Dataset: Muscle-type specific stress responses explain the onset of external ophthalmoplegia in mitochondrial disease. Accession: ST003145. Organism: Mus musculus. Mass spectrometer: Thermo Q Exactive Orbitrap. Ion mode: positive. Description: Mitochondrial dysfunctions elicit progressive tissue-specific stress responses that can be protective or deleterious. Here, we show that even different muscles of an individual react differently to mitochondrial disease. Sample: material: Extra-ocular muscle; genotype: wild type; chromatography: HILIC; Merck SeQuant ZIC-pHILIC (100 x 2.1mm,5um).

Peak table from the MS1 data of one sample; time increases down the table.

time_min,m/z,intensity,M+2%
5.25,112.039,1.0e5,-
5.27,144.982,9.9e5,-
5.27,376.233,3.7e5,-
5.27,183.102,3.3e5,-
5.27,168.033,1.1e5,-
5.27,260.149,9.2e4,-
5.29,73.028,1.8e5,-
5.29,255.145,1.4e5,-
5.29,208.064,1.4e5,-
5.29,277.184,1.2e5,-
5.29,211.133,1.1e5,-
5.29,67.029,1.0e5,-
5.30,178.053,6.9e5,-
5.30,136.056,2.3e5,-
5.32,294.100,1.7e5,-
5.32,210.170,1.3e5,-
5.32,205.118,1.2e5,-
5.32,288.253,9.6e4,-
5.32,119.082,8.4e4,-
5.34,171.076,1.6e6,-
5.34,82.053,1.3e6,-
5.34,81.045,6.6e5,-
5.34,86.096,5.4e5,-
5.34,136.057,4.8e5,-
5.34,103.039,3.5e5,-
5.34,128.107,2.7e5,-
5.34,167.091,1.9e5,-
5.36,112.087,4.4e5,-
5.36,87.044,4.3e5,-
5.36,301.139,2.8e5,-
5.36,69.033,1.3e5,-
5.36,61.028,1.2e5,-
5.38,230.139,1.4e6,-
5.38,166.079,3.5e5,-
5.38,168.123,2.5e5,-
5.38,61.029,2.3e5,-
5.38,178.072,2.1e5,-
5.38,179.118,2.0e5,-
5.38,268.574,1.3e5,-
5.38,107.070,1.1e5,-
5.40,268.123,1.3e6,-
5.40,147.065,7.8e5,-
5.40,268.080,5.7e5,-
5.40,268.136,5.0e5,-
5.40,119.070,4.9e5,-
5.40,119.035,4.7e5,-
5.40,160.062,3.4e5,-
5.40,267.638,2.4e5,-
5.40,143.107,1.4e5,-
5.40,267.754,1.3e5,-
5.40,462.184,1.1e5,-
5.42,164.092,4.5e5,-
5.42,144.066,3.9e5,-
5.42,136.056,3.4e5,-
5.42,251.185,3.0e5,-
5.42,167.107,2.2e5,-
5.42,57.033,1.5e5,-
5.42,181.122,1.3e5,-
5.42,71.012,1.3e5,-
5.42,85.028,1.2e5,-
5.42,59.049,1.1e5,-
5.44,123.117,6.1e5,-
5.44,149.092,4.1e5,-
5.44,139.073,3.2e5,-
5.44,177.088,1.9e5,-
5.44,231.142,1.6e5,-
5.44,171.102,1.6e5,-
5.44,164.056,1.5e5,-
5.44,140.071,1.4e5,-
5.44,168.102,1.1e5,-
5.44,156.065,8.9e4,-
5.46,184.170,8.3e5,-
5.46,67.025,5.9e5,-
5.46,461.181,5.7e5,-
5.46,193.143,3.7e5,-
5.46,57.034,2.7e5,-
5.46,71.013,1.9e5,-
5.46,309.130,1.9e5,-
5.46,419.131,1.8e5,-
5.46,99.055,1.7e5,-
5.46,69.033,1.7e5,-
5.46,212.090,1.7e5,-
5.46,89.060,1.6e5,-
5.46,56.013,1.3e5,-
5.46,67.276,1.3e5,-
5.46,70.065,1.1e5,-
5.48,276.180,1.3e6,-
5.48,124.112,8.3e5,-
5.48,268.222,4.9e5,-
5.48,268.132,4.1e5,-
5.48,267.992,2.2e5,-
5.48,506.236,1.6e5,-
5.48,141.113,1.6e5,-
5.48,89.071,1.2e5,-
5.50,132.066,3.4e5,-
5.50,74.060,2.1e5,-
5.50,481.186,1.6e5,-
5.50,272.097,1.6e5,-
5.50,146.027,1.0e5,-
5.52,173.092,3.5e5,-
5.52,149.117,3.5e5,-
5.52,139.073,3.4e5,-
5.52,268.570,2.2e5,-
5.52,114.055,2.0e5,-
5.52,216.123,1.6e5,-
5.52,214.180,1.3e5,-
5.52,169.086,1.3e5,-
5.52,100.112,1.1e5,-
5.52,129.055,1.1e5,-
5.54,132.077,5.9e5,-
5.54,215.139,5.6e5,-
5.54,196.170,1.3e5,-
5.54,138.091,8.9e4,-
5.56,584.196,4.3e5,-
5.56,228.232,3.9e5,-
5.56,172.097,1.6e5,-
5.56,258.109,1.4e5,-
5.56,184.097,1.4e5,-
5.56,216.196,1.3e5,-
5.56,208.064,1.2e5,-
5.56,169.122,1.1e5,-
5.56,266.151,1.1e5,-
5.56,200.128,9.9e4,-
5.58,268.072,2.7e5,-
5.58,313.175,1.2e5,-
5.58,117.091,8.5e4,-
5.60,127.050,1.8e5,-
5.61,268.127,3.5e5,-
5.61,124.059,1.4e5,-
5.61,141.091,1.3e5,-
5.61,339.081,1.3e5,-
5.61,97.991,8.5e4,-
5.63,276.268,4.8e5,-
5.63,136.067,3.5e5,-
5.63,371.315,1.8e5,-
5.63,355.055,1.2e5,-
5.63,186.149,1.2e5,-
5.63,136.103,9.1e4,-
5.65,199.037,1.3e5,-
5.65,142.123,1.3e5,-
5.65,420.162,1.2e5,-
5.65,472.174,1.1e5,-
5.65,268.068,9.5e4,-
5.67,58.065,2.6e5,-
5.67,139.042,2.4e5,-
5.67,134.081,1.5e5,-
5.67,173.081,1.1e5,-
5.67,304.175,1.0e5,-
5.67,290.160,9.2e4,-
5.67,150.066,9.0e4,-
5.69,137.059,1.0e6,-
5.69,241.058,2.8e5,-
5.69,207.113,1.9e5,-
5.69,452.154,1.1e5,-
5.69,152.071,9.9e4,-
5.69,229.236,9.2e4,-
5.69,366.121,8.5e4,-
5.71,96.044,2.2e5,-
5.71,347.149,1.6e5,-
5.71,200.164,1.5e5,-
5.71,123.040,1.3e5,-
5.71,125.071,1.2e5,-
5.71,147.077,8.9e4,-
5.71,314.091,8.6e4,-
5.73,144.982,9.9e5,-
5.73,180.032,4.2e5,-
5.73,136.068,3.5e5,-
5.73,208.072,1.5e5,-
5.73,149.023,1.4e5,-
5.73,171.138,1.0e5,-
5.75,117.066,9.4e4,-
5.77,126.066,2.3e5,-
5.77,232.254,1.8e5,-
5.77,138.055,1.2e5,-
5.79,274.274,1.0e5,-
5.79,129.066,8.7e4,-
5.81,176.092,1.3e5,-
5.81,186.076,1.1e5,-
5.83,104.071,2.0e6,-
5.83,231.251,2.0e6,-
5.83,173.128,2.3e5,-
5.83,115.087,1.8e5,-
5.83,714.467,9.3e4,-
5.85,381.163,5.2e5,-
5.85,355.172,1.4e5,-
5.85,302.196,1.4e5,-
5.85,249.121,1.4e5,-
5.85,216.232,1.3e5,-
5.85,59.073,1.2e5,-
5.85,167.091,1.0e5,-
5.87,111.092,1.9e5,-
5.87,430.158,1.1e5,-
5.89,182.081,1.3e5,-
5.91,271.092,2.5e5,-
5.91,114.078,1.7e5,-
5.91,114.195,1.1e5,-
5.91,382.166,9.3e4,-
5.93,114.055,2.8e5,-
5.93,114.097,1.8e5,-
5.93,282.191,1.1e5,-
